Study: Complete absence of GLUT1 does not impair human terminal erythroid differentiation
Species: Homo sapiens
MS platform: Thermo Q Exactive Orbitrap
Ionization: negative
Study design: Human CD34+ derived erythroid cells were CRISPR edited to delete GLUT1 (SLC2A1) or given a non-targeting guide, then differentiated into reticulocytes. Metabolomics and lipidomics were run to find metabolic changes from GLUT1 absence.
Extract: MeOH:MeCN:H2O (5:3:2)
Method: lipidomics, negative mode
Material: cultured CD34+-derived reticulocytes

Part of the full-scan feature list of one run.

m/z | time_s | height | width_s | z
579.536 | 196 | 6.2e4 | 9 | 1
1027.163 | 196 | 6.1e4 | 18 | -
155.070 | 196 | 4.0e4 | 13 | -
271.941 | 196 | 2.7e4 | 17 | -
673.481 | 197 | 9.2e4 | 3 | -
796.549 | 197 | 7.4e4 | 3 | -
614.358 | 198 | 1.1e5 | 19 | -
851.564 | 198 | 9.9e4 | 5 | 1
776.547 | 198 | 8.8e4 | 5 | -
966.197 | 198 | 7.3e4 | 25 | -
595.120 | 198 | 6.7e4 | 5 | -
288.031 | 199 | 1.7e5 | 89 | -
365.164 | 199 | 1.1e5 | 15 | -
1206.755 | 199 | 1.0e5 | 4 | -
312.005 | 199 | 9.5e4 | 9 | -
875.538 | 199 | 8.1e4 | 4 | -
565.556 | 199 | 6.8e4 | 4 | -
339.290 | 199 | 6.5e4 | 14 | -
271.119 | 199 | 6.0e4 | 10 | -
299.150 | 199 | 5.4e4 | 19 | -
381.337 | 199 | 5.3e4 | 18 | -
157.097 | 199 | 5.0e4 | 25 | -
271.191 | 199 | 4.6e4 | 4 | -
285.207 | 199 | 4.5e4 | 20 | -
237.950 | 199 | 4.3e4 | 5 | -
159.101 | 199 | 3.8e4 | 11 | -
171.065 | 199 | 3.8e4 | 11 | -
365.218 | 200 | 1.8e5 | 13 | -
279.233 | 200 | 1.5e5 | 6 | -
467.410 | 200 | 9.3e4 | 5 | -
536.407 | 200 | 9.0e4 | 11 | -
1195.775 | 200 | 8.5e4 | 5 | -
874.535 | 200 | 8.4e4 | 3 | -
449.294 | 200 | 7.2e4 | 26 | -
965.196 | 200 | 6.1e4 | 29 | -
257.139 | 200 | 5.6e4 | 14 | -
315.181 | 200 | 5.4e4 | 12 | -
229.108 | 200 | 5.3e4 | 16 | -
165.018 | 200 | 5.0e4 | 15 | -
311.223 | 200 | 4.9e4 | 7 | -
373.187 | 200 | 4.4e4 | 20 | -
287.114 | 200 | 3.9e4 | 19 | -
838.433 | 201 | 1.3e5 | 4 | -
915.466 | 201 | 1.2e5 | 5 | 1
1474.081 | 201 | 1.1e5 | 3 | -
170.118 | 201 | 8.4e4 | 34 | -
743.140 | 201 | 7.5e4 | 9 | -
425.185 | 201 | 6.2e4 | 9 | -
273.135 | 201 | 6.0e4 | 22 | -
303.233 | 201 | 5.9e4 | 10 | -
259.119 | 201 | 5.4e4 | 13 | -
129.091 | 201 | 5.0e4 | 118 | -
176.959 | 201 | 4.8e4 | 23 | -
461.349 | 201 | 4.5e4 | 11 | -
313.238 | 201 | 4.0e4 | 19 | -
341.233 | 201 | 3.1e4 | 9 | -
864.447 | 202 | 1.7e5 | 3 | -
1019.555 | 202 | 1.5e5 | 3 | 1
149.008 | 202 | 1.5e5 | 12 | -
941.483 | 202 | 1.5e5 | 3 | -
409.405 | 202 | 1.3e5 | 6 | -
1018.547 | 202 | 1.0e5 | 5 | -
621.582 | 202 | 1.0e5 | 4 | -
948.592 | 202 | 9.5e4 | 7 | -
942.552 | 202 | 8.8e4 | 3 | -
823.485 | 202 | 7.2e4 | 6 | -
940.571 | 202 | 7.2e4 | 3 | -
495.442 | 202 | 5.7e4 | 13 | -
307.194 | 202 | 5.4e4 | 17 | -
423.384 | 202 | 5.2e4 | 15 | -
625.399 | 202 | 4.7e4 | 11 | -
226.994 | 202 | 4.3e4 | 48 | -
242.176 | 202 | 4.2e4 | 15 | -
397.332 | 202 | 3.7e4 | 5 | -
520.392 | 202 | 6.6e4 | 16 | -
228.160 | 202 | 5.5e4 | 19 | -
315.145 | 202 | 4.4e4 | 17 | -
928.573 | 202 | 3.8e4 | 6 | -
391.305 | 202 | 3.1e4 | 7 | -
876.612 | 203 | 1.5e5 | 3 | -
423.421 | 203 | 1.0e5 | 5 | -
605.446 | 203 | 6.7e4 | 12 | -
967.196 | 203 | 5.9e4 | 5 | -
144.066 | 203 | 5.1e4 | 71 | -
243.124 | 203 | 4.3e4 | 98 | -
357.192 | 203 | 4.1e4 | 21 | -
903.568 | 204 | 1.5e5 | 4 | 1
519.390 | 204 | 1.2e5 | 21 | -
481.426 | 204 | 9.9e4 | 9 | -
778.542 | 204 | 7.7e4 | 4 | -
288.995 | 204 | 7.7e4 | 89 | -
978.594 | 204 | 4.8e4 | 6 | -
199.097 | 204 | 4.7e4 | 94 | -
286.000 | 204 | 3.7e4 | 9 | -
593.587 | 204 | 3.4e4 | 3 | -
754.535 | 204 | 3.3e4 | 6 | -
230.139 | 205 | 1.6e5 | 119 | -
548.425 | 205 | 1.4e5 | 12 | -
895.581 | 205 | 4.9e4 | 3 | -
229.144 | 205 | 4.5e4 | 7 | -
257.103 | 205 | 4.1e4 | 86 | -
1020.570 | 206 | 1.4e5 | 3 | -
224.027 | 206 | 9.6e4 | 15 | -
306.200 | 206 | 9.5e4 | 13 | -
986.620 | 206 | 9.3e4 | 3 | -
779.518 | 206 | 7.9e4 | 3 | -
173.045 | 206 | 7.3e4 | 88 | -
879.631 | 206 | 7.0e4 | 6 | -
942.581 | 206 | 6.2e4 | 3 | -
1221.790 | 206 | 5.6e4 | 3 | -
1025.163 | 206 | 5.1e4 | 16 | 1
220.146 | 206 | 5.0e4 | 22 | -
744.141 | 206 | 4.2e4 | 20 | -
269.151 | 206 | 4.0e4 | 10 | -
187.060 | 206 | 3.7e4 | 11 | -
213.113 | 206 | 3.6e4 | 13 | -
929.583 | 206 | 1.4e5 | 4 | 1
944.568 | 206 | 1.3e5 | 3 | 1
902.565 | 206 | 1.1e5 | 5 | -
618.485 | 206 | 9.3e4 | 15 | -
798.524 | 206 | 8.7e4 | 3 | 1
1002.598 | 206 | 8.3e4 | 3 | -
833.508 | 206 | 7.3e4 | 3 | -
271.119 | 206 | 6.1e4 | 79 | -
475.391 | 206 | 5.1e4 | 3 | -
171.065 | 206 | 4.9e4 | 9 | -
239.129 | 206 | 3.7e4 | 9 | -
387.202 | 206 | 3.6e4 | 6 | -
824.541 | 207 | 1.6e5 | 5 | 1
835.581 | 207 | 1.2e5 | 2 | -
851.517 | 207 | 9.2e4 | 2 | -
855.548 | 207 | 4.8e4 | 5 | -
211.108 | 207 | 4.5e4 | 24 | -
549.423 | 207 | 3.8e4 | 5 | -
952.625 | 207 | 1.2e5 | 2 | 1
878.628 | 207 | 1.1e5 | 7 | -
800.557 | 207 | 6.6e4 | 4 | -
695.547 | 207 | 4.7e4 | 3 | -
536.381 | 208 | 1.3e5 | 5 | 1
858.624 | 208 | 1.1e5 | 3 | 1
856.550 | 208 | 8.2e4 | 4 | -
663.630 | 208 | 5.4e4 | 4 | -
896.637 | 209 | 1.8e5 | 6 | 1
880.644 | 209 | 1.7e5 | 4 | 1
857.606 | 209 | 1.5e5 | 8 | -
451.452 | 209 | 7.4e4 | 4 | -
883.619 | 209 | 4.5e4 | 4 | -
772.586 | 209 | 1.6e5 | 3 | 1
633.619 | 209 | 1.5e5 | 3 | 1
858.564 | 209 | 1.4e5 | 3 | 1
808.506 | 209 | 1.3e5 | 4 | 1
931.600 | 209 | 8.7e4 | 2 | 1
850.470 | 209 | 8.5e4 | 4 | -
927.508 | 209 | 8.3e4 | 3 | -
946.583 | 209 | 8.1e4 | 3 | 1
1023.586 | 209 | 6.6e4 | 3 | -
1022.587 | 209 | 5.4e4 | 2 | -
926.510 | 209 | 4.5e4 | 3 | -
876.484 | 209 | 4.2e4 | 2 | -
905.584 | 209 | 3.9e4 | 2 | -
317.977 | 209 | 3.8e4 | 16 | -
226.145 | 209 | 3.5e4 | 5 | -
934.579 | 209 | 3.5e4 | 2 | -
808.550 | 209 | 3.3e4 | 2 | -
195.113 | 209 | 2.6e4 | 6 | -
131.070 | 209 | 2.4e4 | 5 | -
138.055 | 209 | 2.4e4 | 46 | -
764.560 | 210 | 1.6e5 | 3 | 1
839.557 | 210 | 1.4e5 | 3 | -
951.679 | 210 | 9.9e4 | 2 | -
861.538 | 210 | 9.5e4 | 4 | 1
906.661 | 210 | 4.7e4 | 2 | -
677.551 | 210 | 3.9e4 | 5 | -
285.271 | 210 | 2.6e4 | 76 | -
856.640 | 211 | 9.9e4 | 4 | -
802.572 | 211 | 8.1e4 | 3 | -
465.468 | 211 | 6.3e4 | 5 | -
746.563 | 211 | 5.3e4 | 2 | -
757.599 | 211 | 4.7e4 | 2 | -
145.086 | 211 | 2.3e4 | 24 | -
270.252 | 211 | 2.3e4 | 33 | -
331.140 | 211 | 2.1e4 | 5 | -
316.979 | 211 | 3.5e4 | 13 | -
898.580 | 211 | 2.8e4 | 10 | -
236.992 | 212 | 5.2e4 | 16 | -
882.659 | 212 | 4.7e4 | 5 | 1
675.521 | 212 | 4.7e4 | 2 | -
240.925 | 212 | 4.0e4 | 25 | -
142.019 | 212 | 3.0e4 | 19 | -
244.897 | 212 | 6.2e4 | 17 | -
860.578 | 212 | 4.6e4 | 4 | -
143.990 | 212 | 4.4e4 | 15 | -
843.551 | 212 | 3.7e4 | 16 | -
737.596 | 212 | 3.2e4 | 3 | -
239.946 | 212 | 2.8e4 | 20 | -
175.962 | 212 | 2.4e4 | 15 | -
174.954 | 212 | 2.3e4 | 11 | -
728.561 | 213 | 1.3e5 | 3 | 1
651.521 | 213 | 9.4e4 | 2 | 1
863.554 | 213 | 7.5e4 | 3 | -
